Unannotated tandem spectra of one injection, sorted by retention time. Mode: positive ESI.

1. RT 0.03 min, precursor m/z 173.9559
m/z        rel. int.
=====================
72.885     1531
98.974     1276
131.060    2644
132.067    10000
132.958    1207
133.071    2158
145.008    1276
146.079    1230
150.967    1207
158.086    2854

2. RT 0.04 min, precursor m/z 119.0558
m/z        rel. int.
=====================
92.046     2316
93.061     1147
119.059    10000

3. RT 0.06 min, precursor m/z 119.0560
m/z        rel. int.
=====================
87.053     5978
92.049     10000
98.970     2174
115.006    4783

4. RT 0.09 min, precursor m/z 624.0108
m/z        rel. int.
=====================
351.957    226
393.969    306
415.979    264
455.987    296
475.993    299
477.989    499
540.004    1422
558.015    433
622.029    10000

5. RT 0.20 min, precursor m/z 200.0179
m/z        rel. int.
=====================
61.074     449
98.975     10000
99.976     520
101.007    1047
116.985    1196
119.017    481
138.950    546
158.998    1073
161.029    527
179.036    475

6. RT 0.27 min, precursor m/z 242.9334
m/z        rel. int.
=====================
98.975     10000
100.976    919
101.007    3147
102.009    1377
102.968    986
103.003    901
116.983    1649
119.017    1411
143.018    2415
160.054    1003

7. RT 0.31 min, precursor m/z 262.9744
m/z        rel. int.
=====================
98.974     10000
101.008    2754
102.968    1970
104.991    2013
142.034    2076
143.022    2056
161.031    4429
162.038    2479
179.026    1991
245.015    2034

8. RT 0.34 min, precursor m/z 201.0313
m/z        rel. int.
=====================
87.937     1843
98.973     10000
101.006    2180
102.097    1393
119.017    2742
143.017    2202
174.927    1573
176.902    1887
194.911    1753
195.022    1775

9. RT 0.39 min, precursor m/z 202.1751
m/z        rel. int.
=====================
98.975     1584
101.009    2249
102.090    10000
123.116    901
127.024    892
146.119    1376
150.991    683
161.988    635
176.902    693
184.169    750

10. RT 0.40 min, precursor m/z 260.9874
m/z        rel. int.
=====================
52.981     1265
98.975     10000
101.011    1226
136.920    3035
143.008    1362
154.931    2101
158.015    1965
158.999    2198
161.036    1556
164.921    1245

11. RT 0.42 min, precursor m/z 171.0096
m/z        rel. int.
=====================
100.993    1283
104.981    2102
113.989    1416
131.059    1327
132.065    1659
132.959    3208
134.993    7432
153.003    10000
156.969    2235
171.013    4492

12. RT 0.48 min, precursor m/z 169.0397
m/z        rel. int.
=====================
94.912     1234
115.001    4255
133.012    10000
134.015    2277
135.010    2319
149.046    1915
151.025    7832
152.023    3320
153.021    2170
161.977    1489

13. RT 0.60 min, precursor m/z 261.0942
m/z        rel. int.
=====================
98.975     10000
116.986    2313
141.053    2079
154.061    2477
157.012    2874
157.030    2173
175.025    2103
177.005    3528
183.048    2290
203.061    2079

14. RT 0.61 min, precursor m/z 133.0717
m/z        rel. int.
=====================
46.966     2697
50.042     3025
56.975     3157
91.056     2500
92.048     10000
92.070     2829
93.049     3682
116.053    2302
118.051    6050
123.982    2105

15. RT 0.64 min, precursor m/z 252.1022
m/z        rel. int.
=====================
128.969    1005
136.061    10000
136.995    1113
140.061    1113
144.062    881
170.975    1376
172.989    1237
182.997    1020
185.069    881
187.091    1886

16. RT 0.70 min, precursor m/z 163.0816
m/z        rel. int.
=====================
101.019    795
119.060    1621
125.061    826
143.042    978
145.076    10000
145.122    872
146.081    1361
156.035    841
161.114    1270
163.085    856

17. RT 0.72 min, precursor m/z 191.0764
m/z        rel. int.
=====================
104.051    632
119.058    846
131.060    10000
132.063    1445
133.072    643
135.056    637
145.077    3005
146.078    802
164.996    692
173.071    4204

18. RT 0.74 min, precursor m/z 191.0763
m/z        rel. int.
=====================
94.063     689
107.123    723
131.060    10000
132.068    2068
135.057    1209
145.078    3208
146.082    904
173.070    3276
174.075    904
179.054    701

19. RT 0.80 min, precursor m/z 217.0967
m/z        rel. int.
=====================
98.974     10000
114.947    3957
115.068    3334
132.960    8819
136.920    5594
142.956    9216
150.969    3391
155.979    3334
159.047    5708
176.022    3391

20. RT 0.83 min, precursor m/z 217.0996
m/z        rel. int.
=====================
96.031     3045
98.975     9724
100.072    3634
105.027    2909
114.945    5045
132.959    7138
142.956    10000
150.967    7317
159.035    2817
193.009    2864

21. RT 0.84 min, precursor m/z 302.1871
m/z        rel. int.
=====================
95.085     650
102.090    10000
103.094    637
123.115    3601
124.128    650
128.107    1698
130.960    623
183.034    677
184.169    705
185.167    746

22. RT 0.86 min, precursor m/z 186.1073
m/z        rel. int.
=====================
78.924     7690
91.054     6410
94.063     6155
97.061     6410
101.017    7565
128.099    6410
131.059    10000
145.012    6540
150.093    6280
163.026    6025

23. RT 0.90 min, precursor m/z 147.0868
m/z        rel. int.
=====================
96.031     816
104.013    771
104.048    979
119.062    1216
127.014    1009
127.070    668
131.061    6055
132.068    10000
133.072    1068
147.090    5654

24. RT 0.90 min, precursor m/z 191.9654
m/z        rel. int.
=====================
119.060    1137
131.059    1539
132.067    1650
133.075    1599
145.071    1307
150.972    1127
157.075    1147
158.083    4104
173.107    10000
174.111    1157

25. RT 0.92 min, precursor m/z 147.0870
m/z        rel. int.
=====================
104.043    776
104.911    959
105.052    1050
109.060    1187
119.059    2649
123.923    1005
131.061    4133
132.068    10000
133.071    2078
142.869    685

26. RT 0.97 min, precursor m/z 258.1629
m/z        rel. int.
=====================
98.974     10000
114.946    1598
119.053    1522
123.119    4775
132.958    2820
150.973    1748
155.978    1804
167.030    1598
173.965    1842
186.995    1372

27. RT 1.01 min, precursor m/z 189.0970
m/z        rel. int.
=====================
104.049    1085
114.946    1060
119.060    1421
131.060    10000
132.067    7520
132.958    1382
145.076    7275
157.075    982
159.087    1137
171.091    1744

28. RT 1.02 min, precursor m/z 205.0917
m/z        rel. int.
=====================
115.054    713
118.065    1666
119.062    705
131.059    1554
132.067    1298
145.075    978
146.061    978
159.092    10000
160.095    1722
187.086    3557

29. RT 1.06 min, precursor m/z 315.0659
m/z        rel. int.
=====================
123.012    10000
141.025    2788
159.031    2240
165.040    2350
167.001    3442
171.062    3936
185.012    6040
187.026    2842
203.055    2295
205.037    4207

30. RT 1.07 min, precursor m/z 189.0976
m/z        rel. int.
=====================
104.051    754
118.052    814
119.060    10000
120.061    1077
123.025    957
131.059    4233
132.069    1603
145.077    1615
159.090    1136
161.045    1064

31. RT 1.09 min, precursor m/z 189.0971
m/z        rel. int.
=====================
119.059    10000
131.058    7173
132.071    2146
143.039    1635
145.077    4121
156.072    2585
159.040    1439
162.859    1512
166.943    1683
169.072    1659

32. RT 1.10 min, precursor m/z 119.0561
m/z        rel. int.
=====================
92.051     10000
92.066     5162
93.054     4192
101.989    5376

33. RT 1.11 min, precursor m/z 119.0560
m/z        rel. int.
=====================
92.046     10000
93.051     6218

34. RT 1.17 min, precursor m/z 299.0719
m/z        rel. int.
=====================
125.025    1080
143.036    1847
152.063    1097
153.050    1567
159.029    1689
169.017    10000
171.056    1306
187.027    5625
205.039    3328
237.096    1986

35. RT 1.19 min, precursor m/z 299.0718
m/z        rel. int.
=====================
123.013    2927
125.025    2649
141.022    3142
151.006    3142
153.051    1837
159.038    2264
169.018    10000
187.027    7202
189.070    1538
205.040    1774

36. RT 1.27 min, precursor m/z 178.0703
m/z        rel. int.
=====================
98.974     2369
107.999    954
120.994    2051
129.042    1002
139.005    10000
140.008    1017
140.993    1033
157.018    4897
158.017    1399
159.052    1160

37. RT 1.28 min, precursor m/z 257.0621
m/z        rel. int.
=====================
98.974     3413
120.030    1243
120.998    1904
129.039    4470
132.959    2183
139.006    10000
142.954    1283
155.979    1587
157.017    4233
175.027    2076

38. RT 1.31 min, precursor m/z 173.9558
m/z        rel. int.
=====================
55.902     1349
119.058    1301
131.061    5229
132.067    10000
139.008    1519
145.077    3157
155.042    1373
157.071    1326
158.083    1952
171.084    1301

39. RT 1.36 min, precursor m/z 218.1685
m/z        rel. int.
=====================
98.973     3899
109.064    1207
113.959    1230
116.989    1276
132.961    1299
133.967    1299
142.121    10000
142.951    2367
143.123    2158
153.021    1252

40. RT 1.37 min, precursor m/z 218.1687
m/z        rel. int.
=====================
98.972     3586
107.086    970
124.108    928
124.965    605
131.075    740
142.123    10000
143.130    1283
145.078    709
158.991    626
167.053    605

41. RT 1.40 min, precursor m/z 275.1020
m/z        rel. int.
=====================
114.946    2588
132.956    10000
142.955    6225
150.965    4373
158.937    4162
161.047    2553
173.962    6401
191.971    4125
217.107    2658
218.110    3077

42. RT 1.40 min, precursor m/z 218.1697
m/z        rel. int.
=====================
98.973     4248
115.057    1143
116.987    1238
133.034    1276
133.958    1714
139.009    1124
142.122    10000
143.124    1696
173.108    1866
201.098    1143

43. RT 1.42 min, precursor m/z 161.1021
m/z        rel. int.
=====================
68.060     706
89.055     660
119.062    1595
131.073    1458
132.062    706
132.076    859
145.040    736
145.075    10000
146.082    5093
147.083    828

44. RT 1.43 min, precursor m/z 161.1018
m/z        rel. int.
=====================
92.054     864
102.961    766
113.020    766
117.088    850
119.058    961
131.067    794
132.069    1254
145.076    10000
146.084    4346
147.082    1198

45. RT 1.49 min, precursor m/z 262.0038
m/z        rel. int.
=====================
98.974     10000
123.074    1011
131.949    1648
153.021    1030
158.001    1349
160.067    1049
163.030    1105
177.005    1891
185.121    1180
221.076    1180

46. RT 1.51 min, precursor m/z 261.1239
m/z        rel. int.
=====================
98.973     10000
99.978     2857
131.970    1872
145.061    1248
167.066    1307
177.013    1468
196.929    1107
206.962    1207
228.122    1107
248.188    1127

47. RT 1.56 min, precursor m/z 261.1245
m/z        rel. int.
=====================
98.974     10000
107.055    874
115.006    847
116.981    1652
149.958    874
157.085    888
158.995    1489
177.009    819
183.035    1202
230.918    819

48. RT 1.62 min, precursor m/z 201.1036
m/z        rel. int.
=====================
98.973     10000
100.981    1514
113.967    1750
120.991    1514
123.078    1543
126.967    2225
130.060    1572
152.061    1543
157.020    1514
161.024    2374

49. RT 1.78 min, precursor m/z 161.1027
m/z        rel. int.
=====================
92.045     1361
119.067    3491
127.046    1486
131.060    2377
132.067    9775
133.069    2500
145.077    10000
146.082    3267
151.013    1510
153.041    1238

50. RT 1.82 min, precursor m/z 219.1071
m/z        rel. int.
=====================
98.973     2173
127.876    715
131.061    2812
132.068    4365
145.076    828
158.086    734
159.094    1863
160.091    781
173.109    10000
201.103    3376

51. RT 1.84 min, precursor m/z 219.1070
m/z        rel. int.
=====================
98.975     3630
131.061    1973
132.067    4753
133.071    1260
145.076    3616
158.085    1425
173.108    10000
174.111    1753
201.102    6865
202.109    1671

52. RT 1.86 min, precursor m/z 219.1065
m/z        rel. int.
=====================
98.973     4275
116.983    1488
131.061    2634
132.069    6641
145.077    2864
159.090    2576
160.094    1890
173.107    10000
201.103    5322
202.108    1545

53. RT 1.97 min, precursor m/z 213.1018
m/z        rel. int.
=====================
114.947    2942
116.929    1635
131.951    2942
132.958    10000
139.007    1874
142.952    9629
150.968    2571
155.974    1982
158.943    1307
173.961    1394

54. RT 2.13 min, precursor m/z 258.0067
m/z        rel. int.
=====================
98.974     10000
116.982    2120
131.042    1542
132.960    6724
133.958    1615
142.953    2338
150.965    1855
159.000    3037
177.007    2048
191.970    1663

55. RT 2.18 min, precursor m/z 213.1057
m/z        rel. int.
=====================
90.944     2218
114.950    2517
121.101    1428
130.965    1705
131.952    2686
132.957    10000
142.957    2004
143.957    2068
149.962    2537
150.968    1471

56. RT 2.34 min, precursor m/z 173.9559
m/z        rel. int.
=====================
97.061     2294
98.974     5459
131.063    3333
132.067    10000
145.075    4160
156.084    1418
157.075    2294
158.083    1678
159.092    1324
160.095    1844

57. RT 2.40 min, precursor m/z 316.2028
m/z        rel. int.
=====================
102.090    10000
115.040    1542
123.116    2405
128.107    1669
141.108    1140
165.030    759
191.066    702
191.976    898
216.024    690
219.065    702

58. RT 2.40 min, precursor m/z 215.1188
m/z        rel. int.
=====================
98.975     2141
109.060    1606
114.945    1923
123.081    2651
130.967    1970
131.951    2773
132.958    10000
142.954    5693
150.968    2603
171.093    1533

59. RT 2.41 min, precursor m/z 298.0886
m/z        rel. int.
=====================
98.978     1571
136.060    10000
137.065    2369
145.034    1497
169.043    1296
170.012    1547
184.901    1421
204.977    1497
223.006    1272
245.894    1471

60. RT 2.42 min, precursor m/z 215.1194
m/z        rel. int.
=====================
98.976     2573
114.947    5903
123.078    1573
130.967    1394
132.959    10000
140.957    1049
142.954    5132
150.968    2607
165.962    1066
215.123    1902

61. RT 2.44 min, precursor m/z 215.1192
m/z        rel. int.
=====================
98.974     1204
114.948    1416
130.969    1785
131.950    1176
132.957    10000
140.961    1119
142.952    7393
150.966    2167
155.973    1332
172.105    920

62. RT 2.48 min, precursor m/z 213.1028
m/z        rel. int.
=====================
114.945    3796
116.925    1852
119.087    1805
131.952    4397
132.959    10000
142.954    7778
149.960    3079
150.968    3379
155.970    2014
173.960    1736

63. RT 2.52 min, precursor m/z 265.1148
m/z        rel. int.
=====================
101.009    3680
133.073    2380
145.015    4162
163.074    8661
166.942    3160
203.104    4461
221.115    10000
246.116    3457
247.114    3012
248.169    2416

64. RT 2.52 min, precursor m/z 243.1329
m/z        rel. int.
=====================
98.974     3071
113.048    1343
121.101    1876
123.080    10000
124.076    1385
127.054    9678
139.998    2281
140.961    2047
163.017    1791
200.112    1450

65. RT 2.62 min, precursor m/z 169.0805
m/z        rel. int.
=====================
95.082     1177
105.011    1396
109.060    4878
111.043    2230
121.105    1201
123.080    10000
124.084    2303
137.023    1201
139.041    1177
156.072    1250

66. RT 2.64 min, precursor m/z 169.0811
m/z        rel. int.
=====================
95.955     714
109.037    660
109.063    2291
109.957    728
111.046    822
112.993    714
116.927    701
123.079    10000
123.111    768
124.083    1644

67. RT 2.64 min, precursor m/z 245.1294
m/z        rel. int.
=====================
115.008    7437
119.087    7928
123.115    6832
146.069    6952
148.934    7072
161.025    9024
166.948    6587
174.062    6587
183.102    7683
208.952    10000

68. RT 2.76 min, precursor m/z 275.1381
m/z        rel. int.
=====================
131.946    4481
132.957    7109
134.101    3554
142.953    7649
173.960    5302
178.129    3224
191.974    10000
209.978    3881
229.169    3554
273.158    4371

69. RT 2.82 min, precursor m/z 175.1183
m/z        rel. int.
=====================
119.059    539
131.060    2864
132.068    10000
133.071    877
145.075    802
146.082    331

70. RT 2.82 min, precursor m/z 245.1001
m/z        rel. int.
=====================
98.973     10000
102.095    1639
111.118    2017
116.982    2634
125.058    1854
145.003    1559
159.091    1774
171.094    1666
185.099    2178
193.114    1963

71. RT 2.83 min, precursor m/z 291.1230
m/z        rel. int.
=====================
111.116    10000
112.120    1913
129.127    2291
145.003    695
145.075    1048
191.970    619
203.117    5493
204.123    808
211.117    1218
231.116    909

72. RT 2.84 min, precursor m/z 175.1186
m/z        rel. int.
=====================
119.060    557
131.060    2703
132.068    10000
133.072    1016
145.076    812

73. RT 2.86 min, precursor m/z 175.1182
m/z        rel. int.
=====================
119.060    687
131.060    3020
132.068    10000
133.071    1022
145.076    1056
146.082    386

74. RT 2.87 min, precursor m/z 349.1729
m/z        rel. int.
=====================
98.976     10000
136.958    4276
138.990    3880
139.006    4343
175.116    6251
192.081    4541
203.037    4406
219.015    4014
231.049    4212
261.141    4145

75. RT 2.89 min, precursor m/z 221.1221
m/z        rel. int.
=====================
81.951     1105
104.046    2341
112.989    992
131.059    10000
132.061    1273
151.042    1385
163.017    1030
163.088    1967
199.053    1086
206.160    1068

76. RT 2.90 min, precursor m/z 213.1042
m/z        rel. int.
=====================
114.946    2952
116.931    1287
130.960    1362
131.057    1110
131.945    1236
132.957    10000
133.959    1135
142.953    6255
149.960    1703
150.969    1892

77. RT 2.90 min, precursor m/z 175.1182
m/z        rel. int.
=====================
98.972     2106
104.048    875
119.059    2303
131.058    1859
132.067    10000
133.071    911
137.965    776
154.995    739
159.089    1416
173.104    961

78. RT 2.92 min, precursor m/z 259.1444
m/z        rel. int.
=====================
98.974     10000
116.985    2795
132.957    4561
155.004    2265
157.072    2030
158.995    2471
173.077    5707
185.017    1824
217.141    2030
241.127    2001

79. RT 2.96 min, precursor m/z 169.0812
m/z        rel. int.
=====================
89.939     665
91.052     629
94.041     762
95.045     593
109.064    5234
111.045    2128
112.046    653
123.079    10000
125.054    605
126.967    810

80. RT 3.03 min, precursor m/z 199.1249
m/z        rel. int.
=====================
95.078     1772
98.975     10000
116.986    2057
123.081    7407
126.965    2627
139.074    4526
140.077    4841
140.966    1898
147.008    1677
161.032    1772

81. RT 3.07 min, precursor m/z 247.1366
m/z        rel. int.
=====================
123.080    559
131.061    1416
132.067    5527
133.071    688
145.076    1737
187.124    754
201.138    6016
202.139    1243
229.133    10000
230.137    1277

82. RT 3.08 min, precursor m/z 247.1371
m/z        rel. int.
=====================
131.059    2164
132.067    5527
133.073    958
145.076    2502
146.082    991
187.124    1214
201.139    6548
202.143    1497
229.135    10000
230.133    1376

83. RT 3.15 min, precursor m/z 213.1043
m/z        rel. int.
=====================
114.946    3594
123.081    2151
132.958    10000
139.076    1968
142.953    5425
147.969    1556
150.969    3228
158.937    2014
173.960    4395
184.093    1510

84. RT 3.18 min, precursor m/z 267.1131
m/z        rel. int.
=====================
100.080    3153
131.059    2148
145.007    2255
151.005    2881
161.095    3017
169.050    2420
191.003    2310
191.065    2963
231.094    2119
249.109    10000

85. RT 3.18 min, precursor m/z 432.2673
m/z        rel. int.
=====================
133.086    10000
134.088    2168
170.120    1171
172.987    1503
176.001    981
177.112    4573
221.136    1282
249.116    981
265.118    1092
415.248    2041

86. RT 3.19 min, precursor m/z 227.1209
m/z        rel. int.
=====================
105.065    1705
109.063    10000
110.069    2051
111.044    1682
121.098    2649
123.081    8203
124.084    1890
139.053    1659
151.077    2258
169.087    2949

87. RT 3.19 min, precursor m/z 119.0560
m/z        rel. int.
=====================
77.999     965
92.046     3245
119.059    10000

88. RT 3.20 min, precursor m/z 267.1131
m/z        rel. int.
=====================
119.037    5140
123.038    4650
144.051    4577
161.094    6267
166.027    4720
185.113    6200
191.001    5423
191.068    5846
203.101    4577
249.113    10000

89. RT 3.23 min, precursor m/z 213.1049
m/z        rel. int.
=====================
93.067     2595
107.083    4885
109.062    2876
112.081    2494
132.958    7432
135.080    3333
137.060    10000
138.064    2367
142.950    5371
150.970    4072

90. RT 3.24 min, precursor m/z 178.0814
m/z        rel. int.
=====================
93.057     585
94.063     2389
106.064    566
117.056    736
120.044    1510
121.045    566
135.067    3872
136.075    10000
137.080    1999
160.076    572

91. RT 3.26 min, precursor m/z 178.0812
m/z        rel. int.
=====================
94.064     2738
110.976    738
120.043    2677
128.162    798
135.066    3344
136.076    10000
137.081    1131
142.999    1107
146.098    952
160.075    988

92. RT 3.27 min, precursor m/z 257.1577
m/z        rel. int.
=====================
98.973     2123
131.060    10000
132.068    6719
132.959    2781
133.071    2505
145.078    2803
159.092    2463
171.095    1879
187.122    5000
199.125    1985

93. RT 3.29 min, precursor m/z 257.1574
m/z        rel. int.
=====================
98.975     3250
114.946    2568
131.060    7432
132.068    7559
132.958    8066
133.074    3608
145.077    3716
171.092    2781
173.959    4119
187.122    10000

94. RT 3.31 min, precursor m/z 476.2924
m/z        rel. int.
=====================
133.085    10000
134.089    3633
175.094    2588
177.111    4329
221.143    1940
223.161    2588
238.081    1965
309.188    1990
327.203    1940
459.275    2040

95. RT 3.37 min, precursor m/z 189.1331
m/z        rel. int.
=====================
104.995    452
110.975    552
117.038    469
119.060    444
131.060    3733
132.068    10000
133.071    828
145.075    1272
146.084    912
150.088    896

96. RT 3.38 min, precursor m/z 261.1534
m/z        rel. int.
=====================
131.060    1168
132.068    5132
133.072    590
145.076    1819
146.082    394
159.091    272
215.155    5083
216.157    636
243.150    10000
244.152    1274

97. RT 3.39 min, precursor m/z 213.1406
m/z        rel. int.
=====================
105.068    1677
112.968    1284
114.945    2981
123.083    2091
130.961    1615
131.951    1719
132.958    10000
142.954    3582
150.968    3831
189.014    1345

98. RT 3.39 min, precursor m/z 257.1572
m/z        rel. int.
=====================
98.975     1340
131.061    6951
132.068    10000
132.959    1987
145.076    2973
187.122    2893
199.123    3354
215.155    2293
239.153    1706
243.148    2092

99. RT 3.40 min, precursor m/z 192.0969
m/z        rel. int.
=====================
106.064    2226
107.071    2443
108.080    3886
132.080    632
134.060    6905
135.062    705
149.083    6039
150.091    10000
151.094    766
174.091    1232

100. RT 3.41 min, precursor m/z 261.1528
m/z        rel. int.
=====================
98.974     696
131.059    1866
132.067    4736
133.072    1021
145.075    2299
159.089    738
215.155    5864
216.161    453
243.151    10000
244.154    1759

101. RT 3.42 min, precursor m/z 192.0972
m/z        rel. int.
=====================
106.064    2691
107.072    3102
108.080    3130
132.080    619
134.060    6323
135.063    766
149.083    5505
150.091    10000
151.094    956
174.092    1060

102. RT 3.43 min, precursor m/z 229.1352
m/z        rel. int.
=====================
109.104    7161
111.079    6476
115.014    6363
121.063    9773
132.963    6935
135.086    7501
147.113    10000
151.109    8867
159.977    7728
166.124    7161

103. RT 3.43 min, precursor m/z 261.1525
m/z        rel. int.
=====================
98.973     10000
131.058    3599
132.067    6533
145.073    2034
158.092    1670
158.996    1692
205.083    1692
215.154    5996
243.149    7646
243.190    2720

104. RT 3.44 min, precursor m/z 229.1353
m/z        rel. int.
=====================
91.053     6098
95.082     6833
109.061    7726
109.096    6833
111.075    5693
119.084    7484
123.078    5935
132.089    5614
147.118    6995
151.115    10000

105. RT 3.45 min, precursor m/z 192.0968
m/z        rel. int.
=====================
106.063    1688
107.071    4240
108.078    3302
122.059    755
134.060    7142
148.077    773
149.084    6486
150.092    10000
151.092    1062
174.091    1019

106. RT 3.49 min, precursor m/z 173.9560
m/z        rel. int.
=====================
91.050     2452
111.006    1439
114.946    1792
115.959    2100
131.061    1958
132.069    10000
145.077    3562
148.975    1510
150.967    1392
158.081    1721

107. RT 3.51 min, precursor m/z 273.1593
m/z        rel. int.
=====================
132.957    10000
150.970    7421
159.030    6325
159.057    4919
168.079    4686
173.963    6092
191.964    6015
197.040    5000
257.152    6873
271.150    8122

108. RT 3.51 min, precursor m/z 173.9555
m/z        rel. int.
=====================
92.041     1332
98.971     1840
105.044    1598
120.057    1356
131.057    3196
132.067    10000
145.079    1647
157.077    1381
158.083    2083
159.086    1840

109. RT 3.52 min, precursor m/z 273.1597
m/z        rel. int.
=====================
131.949    5362
132.960    10000
150.967    5724
151.075    6689
153.093    4942
172.991    5000
173.961    8378
200.087    4037
215.064    4761
216.059    5000

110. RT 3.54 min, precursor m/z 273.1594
m/z        rel. int.
=====================
111.077    6740
123.081    7332
132.960    10000
142.954    9480
150.974    6740
158.939    7480
173.069    9776
191.972    8592
239.124    7184
271.172    6592

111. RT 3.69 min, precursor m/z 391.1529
m/z        rel. int.
=====================
113.027    3203
131.038    3108
149.049    3047
171.069    6416
189.080    10000
207.090    5381
215.059    7739
221.075    9155
233.070    4976
251.081    2167

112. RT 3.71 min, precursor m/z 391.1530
m/z        rel. int.
=====================
113.027    2048
129.022    1498
131.036    2637
165.011    1383
171.069    2279
189.080    2612
207.087    1498
215.064    2356
221.078    10000
233.074    1766

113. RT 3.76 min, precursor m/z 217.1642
m/z        rel. int.
=====================
119.059    336
132.958    466
145.076    10000
146.080    1344
159.092    345
160.101    373

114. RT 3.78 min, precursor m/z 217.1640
m/z        rel. int.
=====================
98.974     307
114.947    599
119.059    323
132.957    757
142.953    484
145.076    10000
146.079    1301
159.090    840
160.099    624
171.094    278

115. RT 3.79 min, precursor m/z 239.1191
m/z        rel. int.
=====================
98.974     10000
123.085    1411
133.030    1531
140.009    1316
149.024    2776
159.113    1531
163.112    1555
164.123    1818
171.032    1268
179.107    1459

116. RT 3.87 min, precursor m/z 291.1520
m/z        rel. int.
=====================
133.078    1799
161.073    1921
167.915    2591
188.947    2255
211.070    1951
247.098    3628
248.108    10000
249.109    2318
274.133    2255
275.137    2255

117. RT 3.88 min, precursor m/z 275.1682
m/z        rel. int.
=====================
131.059    799
132.068    3972
133.073    380
145.076    1399
146.082    388
159.091    297
215.155    4390
216.157    591
243.150    10000
244.152    1608

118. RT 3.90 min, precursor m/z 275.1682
m/z        rel. int.
=====================
131.061    964
132.067    4487
133.072    433
145.076    1570
146.082    375
159.093    441
215.155    5020
216.158    770
243.150    10000
244.153    2103

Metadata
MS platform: impact
Preparation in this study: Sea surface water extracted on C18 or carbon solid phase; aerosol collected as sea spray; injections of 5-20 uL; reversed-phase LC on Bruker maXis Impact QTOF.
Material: sea spray aerosol
Method: injection 10 uL
Extract: aerosol headspace collection
Study: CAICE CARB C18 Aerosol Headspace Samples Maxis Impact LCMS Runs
